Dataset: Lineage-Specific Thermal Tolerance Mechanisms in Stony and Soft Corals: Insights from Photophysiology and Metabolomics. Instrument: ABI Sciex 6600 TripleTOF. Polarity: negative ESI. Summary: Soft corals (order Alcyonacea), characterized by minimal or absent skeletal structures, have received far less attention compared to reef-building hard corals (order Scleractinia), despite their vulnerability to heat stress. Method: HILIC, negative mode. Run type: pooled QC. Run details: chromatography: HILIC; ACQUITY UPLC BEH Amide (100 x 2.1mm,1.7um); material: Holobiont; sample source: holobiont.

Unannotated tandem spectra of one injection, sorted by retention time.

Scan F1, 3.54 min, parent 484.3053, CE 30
484.3022,1.00
440.3205,0.01
319.9792,0.04
196.0355,0.06
140.0073,0.08
78.9552,0.03
59.0135,0.02

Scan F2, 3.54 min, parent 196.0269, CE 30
196.0276,0.49
154.0141,0.37
154.0089,0.07
136.9940,0.34
80.9654,0.67
79.9596,1.00
59.0146,0.53
58.0320,0.05

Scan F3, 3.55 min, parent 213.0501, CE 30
61.9902,1.00

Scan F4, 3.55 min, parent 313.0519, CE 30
61.9884,1.00

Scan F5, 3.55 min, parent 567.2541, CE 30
507.2351,1.00

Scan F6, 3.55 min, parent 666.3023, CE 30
593.2960,0.41
563.2891,0.40
563.2665,1.00

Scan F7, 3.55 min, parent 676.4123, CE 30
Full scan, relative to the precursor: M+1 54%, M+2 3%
598.3912,0.70
379.2794,0.15
347.2524,1.00

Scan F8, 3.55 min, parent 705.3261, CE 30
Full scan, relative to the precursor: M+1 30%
645.3427,0.88
415.1458,0.83
415.1272,0.29
397.1535,0.24
397.1443,0.19
397.1266,1.00
323.0988,0.04
305.0804,0.17
263.0723,0.12
247.1748,0.23
247.1574,0.15

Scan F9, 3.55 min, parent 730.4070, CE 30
730.4092,1.00
712.8375,0.03
686.4937,0.04
686.4782,0.01
667.2993,0.03

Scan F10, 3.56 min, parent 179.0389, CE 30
59.0134,1.00

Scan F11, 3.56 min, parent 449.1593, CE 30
412.9516,0.22
403.1298,0.43
291.1366,1.00
180.0572,0.43

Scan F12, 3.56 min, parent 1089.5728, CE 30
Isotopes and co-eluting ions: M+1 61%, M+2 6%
937.2352,1.00
